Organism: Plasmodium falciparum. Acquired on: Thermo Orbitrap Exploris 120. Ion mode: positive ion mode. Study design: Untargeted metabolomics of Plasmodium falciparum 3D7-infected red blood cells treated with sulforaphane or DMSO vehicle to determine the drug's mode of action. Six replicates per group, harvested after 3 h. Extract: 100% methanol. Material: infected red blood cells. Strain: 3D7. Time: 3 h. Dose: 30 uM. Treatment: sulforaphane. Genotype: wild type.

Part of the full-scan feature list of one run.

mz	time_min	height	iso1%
768.554	3.68	7.6e6	-
744.555	3.74	1.2e7	48
718.539	3.75	3.0e7	-
87.401	3.75	3.9e6	-
775.604	3.80	1.3e7	-
84.510	3.83	2.1e7	-
87.625	3.83	8.2e6	-
748.586	3.84	6.5e6	-
813.620	3.84	4.8e6	-
87.736	3.84	4.1e6	-
760.630	3.84	2.9e6	-
752.559	3.86	4.6e6	47
212.095	3.87	2.7e7	-
84.510	4.07	2.0e7	-
87.625	4.07	9.5e6	-
87.736	4.07	4.7e6	-
87.401	4.07	3.6e6	-
636.557	4.07	3.0e6	-
87.401	4.12	3.7e6	-
638.572	4.16	6.1e6	42
760.631	4.16	2.6e6	43
788.616	4.18	2.2e8	49
763.603	4.18	1.7e7	-
719.542	4.18	1.3e7	-
117.139	4.18	2.5e6	-
87.625	4.19	1.0e7	-
87.736	4.19	5.1e6	-
749.590	4.19	3.3e6	-
802.632	4.25	2.5e6	-
79.021	4.29	2.3e6	-
612.557	4.35	4.3e6	-
764.608	4.39	4.3e6	-
640.589	4.39	3.3e6	-
79.021	4.41	3.1e6	-
649.633	4.47	2.9e6	-
84.510	4.48	1.4e7	-
87.625	4.48	8.9e6	-
79.021	4.54	4.1e6	-
79.021	4.65	4.2e6	-
648.629	4.67	6.2e6	-
79.021	4.83	5.6e6	3
79.021	4.91	4.9e6	-
84.510	5.00	7.1e6	-
81.045	5.03	2.4e6	-
79.021	5.11	4.9e6	-
897.773	5.12	2.4e6	-
875.789	5.14	3.6e6	-
870.754	5.14	2.3e6	-
81.045	5.15	2.3e6	-
84.510	5.20	5.7e6	-
900.801	5.20	4.5e6	68
898.786	5.22	5.8e6	63
872.770	5.22	4.8e6	-
877.805	5.22	3.2e6	37
902.817	5.22	3.2e6	-
924.801	5.23	3.7e6	-
79.021	5.28	6.2e6	-
874.786	5.28	6.0e6	-
876.801	5.28	5.9e6	-
896.770	5.28	3.9e6	-
873.773	5.28	2.8e6	-
922.786	5.31	2.7e6	68
848.770	5.31	2.7e6	-
925.805	5.43	2.3e6	-
130.159	5.49	4.0e6	-
812.544	5.51	3.5e6	-
79.021	5.52	7.2e6	-
87.625	5.58	3.1e6	-
130.159	5.63	4.1e6	-
81.045	5.67	3.0e6	-
178.035	5.70	1.6e7	-
130.159	5.75	4.9e6	10
84.510	5.75	4.1e6	-
788.545	5.75	2.7e6	-
790.560	5.79	5.2e6	-
114.037	5.82	2.2e6	-
401.265	5.84	7.9e6	-
178.035	5.85	1.5e7	-
79.021	5.90	6.0e6	-
84.510	5.90	3.8e6	-
791.563	5.90	2.5e6	-
84.510	5.98	3.5e6	-
130.159	5.99	4.3e6	-
812.671	6.02	3.1e6	-
785.653	6.05	3.2e6	-
813.684	6.07	4.9e7	55
815.699	6.07	3.3e7	-
811.669	6.08	6.3e6	-
701.560	6.08	2.3e6	42
703.575	6.10	5.3e7	43
787.669	6.10	1.4e7	49
731.606	6.10	6.1e6	45
78.176	6.10	2.5e6	-
841.716	6.10	2.3e6	-
816.703	6.11	1.7e7	27
675.544	6.11	3.6e6	36
801.685	6.11	3.5e6	53
689.560	6.11	2.9e6	-
79.021	6.13	6.0e6	-
428.373	6.13	4.7e6	22
426.358	6.13	3.5e6	26
75.613	6.16	1.0e7	-
400.342	6.16	5.6e6	30
387.249	6.17	1.7e8	21
75.502	6.17	4.1e7	-
524.371	6.17	4.5e6	33
484.386	6.17	3.1e6	-
453.343	6.19	2.1e9	27
679.512	6.19	1.2e9	42
470.370	6.19	1.2e8	26
613.417	6.19	1.8e7	37
475.326	6.19	7.7e6	36
75.725	6.19	4.4e6	-
496.339	6.19	3.7e6	32
684.933	6.19	2.6e6	-
466.330	6.19	2.5e6	-
130.086	6.19	2.4e6	-
454.294	6.19	2.4e6	-
209.165	6.19	2.3e6	-
227.175	6.20	2.6e8	13
696.538	6.20	4.0e7	42
79.021	6.20	2.0e7	-
701.494	6.20	8.4e6	31
905.680	6.20	8.1e6	48
524.299	6.20	7.9e6	25
526.314	6.20	5.8e6	35
355.064	6.20	3.3e6	-
636.335	6.20	2.9e6	-
124.087	6.20	2.6e6	-
453.845	6.22	2.6e7	6
476.250	6.22	2.1e7	22
530.282	6.22	1.9e7	19
599.402	6.22	1.9e7	36
202.078	6.22	7.4e6	15
298.097	6.22	7.3e6	-
372.249	6.22	4.8e6	-
371.265	6.22	4.7e6	-
227.677	6.22	3.7e6	-
526.372	6.22	3.3e6	46
598.417	6.22	2.8e6	-
332.331	6.22	2.7e6	30
825.570	6.22	2.4e6	-
340.259	6.23	1.6e8	43
413.289	6.23	4.9e6	-
123.055	6.23	4.8e6	-
788.617	6.30	3.1e7	-
130.159	6.30	7.7e6	-
762.600	6.30	7.5e6	-
759.573	6.31	2.6e6	-
170.081	6.36	9.6e6	-
170.081	6.43	1.5e7	9
247.144	6.68	1.1e8	16
188.071	6.68	1.6e7	12
75.502	6.95	3.5e6	-
171.113	6.95	2.9e6	-
302.150	7.06	5.0e6	16
90.091	7.06	2.9e6	5
171.113	7.07	3.2e6	10
299.055	7.22	3.8e6	9
414.235	7.24	5.6e6	19
218.139	7.29	5.9e6	11
373.233	7.36	3.2e7	19
241.155	7.39	7.9e6	12
343.198	7.47	3.4e6	17
229.155	7.51	6.4e6	10
75.502	7.56	3.5e6	-
349.265	7.58	3.4e6	36
171.113	7.70	3.4e6	-
417.198	7.74	1.9e7	19
655.297	7.74	5.1e6	27
166.086	7.85	1.3e7	9
404.185	7.85	1.1e7	18
262.165	7.87	2.7e6	18
440.251	7.96	2.4e6	26
137.046	8.02	5.1e7	6
239.097	8.05	4.8e6	-
144.102	8.06	9.3e6	-
144.102	8.12	1.2e7	7
132.102	8.15	8.1e6	-
953.904	8.20	4.4e6	-
239.093	8.20	3.2e6	-
955.401	8.22	3.3e6	34
717.300	8.23	7.6e6	37
239.106	8.25	1.3e9	9
477.205	8.25	4.1e8	18
204.123	8.25	4.1e7	9
132.102	8.25	2.3e7	6
716.307	8.25	1.9e7	-
371.204	8.25	2.7e6	22
86.096	8.26	4.5e6	-
834.353	8.26	4.3e6	74
239.116	8.28	4.4e6	-
479.201	8.29	3.4e7	17
132.102	8.29	2.0e7	-
835.353	8.29	2.6e6	-
715.304	8.31	6.7e7	-
370.201	8.31	1.8e7	-
953.403	8.31	1.7e7	54
239.114	8.31	9.4e6	-
239.099	8.31	9.0e6	-
479.210	8.31	7.9e6	12
240.103	8.31	6.1e6	-
242.105	8.31	4.9e6	-
79.479	8.31	3.3e6	-
477.227	8.31	2.7e6	-
132.102	8.32	2.1e7	-
240.106	8.34	5.4e6	-
202.078	8.35	6.9e6	13
132.102	8.37	1.2e7	-
239.121	8.41	2.6e6	-
239.098	8.43	6.9e6	-
261.145	8.45	2.7e6	-
75.502	8.46	3.0e6	-
284.164	8.48	3.1e6	-
688.293	8.48	2.4e6	-
450.194	8.49	2.6e7	16
737.286	8.49	3.9e6	28
118.086	8.51	4.6e7	-
75.502	8.51	3.4e6	-
212.095	8.55	9.8e7	-
118.086	8.57	1.0e8	0
132.102	8.57	3.3e7	-
261.088	8.57	2.5e6	10
119.090	8.60	5.8e6	6
118.086	8.61	1.1e8	0
384.188	8.61	5.5e6	19
212.095	8.63	9.9e7	-
132.102	8.63	4.6e7	6
75.502	8.64	3.4e6	-
187.108	8.66	3.4e6	-
86.096	8.67	1.3e7	-
212.095	8.80	9.9e7	-
171.113	8.80	3.3e6	-
234.077	8.81	2.5e6	-
150.058	8.86	1.1e7	7
104.071	8.86	2.6e6	-
188.128	8.87	5.1e6	9
187.108	8.95	4.3e7	8
150.058	8.95	1.3e7	-
171.113	8.95	3.7e6	-
90.091	8.95	3.2e6	-
75.502	8.95	3.2e6	-
114.037	8.95	2.4e6	-
104.071	8.96	3.3e6	-
188.071	8.99	2.6e6	-
178.035	9.01	1.2e7	8
969.232	9.05	4.0e6	-
188.071	9.10	4.3e6	10
507.101	9.10	2.8e6	-
485.119	9.12	3.2e8	21
217.118	9.12	1.9e7	9
205.097	9.12	4.0e6	6
75.502	9.12	3.7e6	-
696.207	9.13	4.1e6	-
171.113	9.19	3.0e6	-
616.177	9.25	5.4e6	-
171.113	9.27	3.1e6	-
104.071	9.28	4.0e6	-
227.175	9.33	4.7e7	-
75.502	9.36	3.0e6	-
130.086	9.40	2.7e7	-
213.098	9.42	1.3e7	-
203.139	9.48	2.3e6	10
341.174	9.50	4.0e6	14
118.123	9.54	3.6e6	-
241.155	9.54	3.3e6	14
278.123	9.54	3.2e6	-
75.502	9.54	3.1e6	-
172.133	9.56	3.4e6	-
118.086	9.60	2.9e7	5
72.081	9.62	7.8e6	5
118.086	9.63	2.8e7	5
172.133	9.63	3.9e6	9
75.502	9.65	2.8e6	-
116.071	9.71	7.7e7	0
262.129	9.71	1.2e7	12
229.155	9.77	3.2e6	-
116.071	9.79	1.5e8	0
70.065	9.79	4.9e6	7
117.074	9.80	7.5e6	2
327.159	9.80	5.8e6	13
731.240	9.80	3.1e6	39
255.101	9.82	8.5e6	-
224.128	9.82	3.9e6	-
75.502	9.82	3.0e6	-
116.071	9.83	1.2e8	0
160.133	9.91	8.3e6	9
118.123	9.91	5.0e6	-
212.095	9.96	7.9e7	-
146.118	9.97	9.2e6	6
162.112	9.99	2.8e7	7
385.129	10.00	9.2e6	16
596.217	10.02	5.1e6	24
118.123	10.03	5.8e6	-
104.071	10.03	3.1e6	-
327.130	10.05	1.3e7	-
701.494	10.05	5.7e6	37
182.081	10.12	1.3e7	10
234.077	10.12	4.0e6	-
246.181	10.20	2.5e6	9
340.761	10.22	4.7e7	21
461.272	10.22	3.2e6	22
104.071	10.22	3.0e6	-
230.114	10.23	1.2e7	-
118.123	10.23	5.4e6	-
166.053	10.23	4.0e6	5
75.502	10.23	3.5e6	-
441.202	10.23	3.0e6	21
123.055	10.28	2.6e6	-
258.110	10.29	6.9e6	10
166.089	10.29	2.3e6	7
348.070	10.34	1.2e7	-
559.158	10.34	7.0e6	20
73.791	10.34	3.4e6	-
184.073	10.34	3.3e6	-
212.095	10.40	1.7e8	-
332.562	10.40	1.9e7	24
664.117	10.41	7.8e7	24
73.791	10.41	3.7e6	-
542.069	10.41	3.0e6	16
214.091	10.43	7.5e6	-
123.055	10.43	6.3e6	6
184.073	10.43	4.9e6	6
118.123	10.43	4.6e6	-
436.746	10.43	2.6e6	48
375.224	10.57	2.3e6	17
473.120	10.60	1.4e7	13
75.502	10.66	3.0e6	-
665.101	10.67	2.8e6	24
104.071	10.69	3.1e6	-
258.110	10.70	6.7e7	9
234.077	10.72	6.2e6	8
280.092	10.72	2.5e6	10
701.494	10.73	4.4e6	-
251.070	10.82	6.7e6	9
205.068	10.82	3.1e6	7
90.091	10.88	4.3e6	-
615.175	10.88	3.6e6	-
104.071	10.88	2.7e6	-
308.091	10.90	9.4e7	11
519.179	10.90	6.7e6	19
404.214	10.90	5.0e6	19
330.073	10.90	4.2e6	-
215.618	10.90	3.7e6	24
430.230	10.92	2.5e6	20
132.066	10.96	2.1e7	5
144.982	10.96	2.3e6	-
491.157	10.98	4.2e6	19
132.077	11.04	9.1e7	-
498.402	11.04	3.3e6	-
75.502	11.04	3.2e6	-
799.243	11.04	2.4e6	49
86.096	11.08	2.4e6	7
132.077	11.10	1.7e8	5
120.065	11.10	3.6e6	-
184.073	11.11	1.5e9	5
185.071	11.11	4.3e6	8
550.206	11.13	8.0e6	16
75.502	11.13	3.4e6	-
184.068	11.14	1.0e7	-
249.108	11.14	6.1e6	10
148.060	11.16	7.8e6	-
186.077	11.17	1.2e7	6
202.078	11.17	6.0e6	12
86.096	11.17	3.9e6	-
367.139	11.19	2.6e8	10
212.095	11.19	3.9e7	-
315.143	11.19	2.0e7	9
184.079	11.19	1.1e7	-
184.068	11.19	1.0e7	-
184.080	11.19	8.1e6	-
427.106	11.19	6.6e6	13
75.502	11.19	3.1e6	-
395.161	11.22	2.0e7	12
343.165	11.22	4.3e6	13
129.066	11.23	3.5e6	7
186.078	11.26	7.7e6	-
184.069	11.26	6.9e6	-
471.159	11.26	5.8e6	18
130.050	11.26	5.1e6	-
156.077	11.28	8.5e6	-
147.076	11.28	4.4e6	-
90.055	11.28	3.1e6	-
206.055	11.28	2.5e6	-
148.060	11.31	5.3e7	5
262.051	11.31	3.5e7	5
214.084	11.31	6.2e6	6
453.149	11.31	2.6e6	-
156.077	11.33	1.0e7	-
90.055	11.34	2.6e6	-
212.095	11.36	7.7e7	-
489.115	11.36	8.1e6	14
244.166	11.36	3.3e6	12
130.050	11.40	4.3e7	-
230.096	11.40	1.5e7	-
336.048	11.42	4.0e6	13
84.044	11.43	8.6e6	-
184.069	11.43	2.5e6	-
147.076	11.45	1.9e8	0
130.050	11.45	5.1e7	6
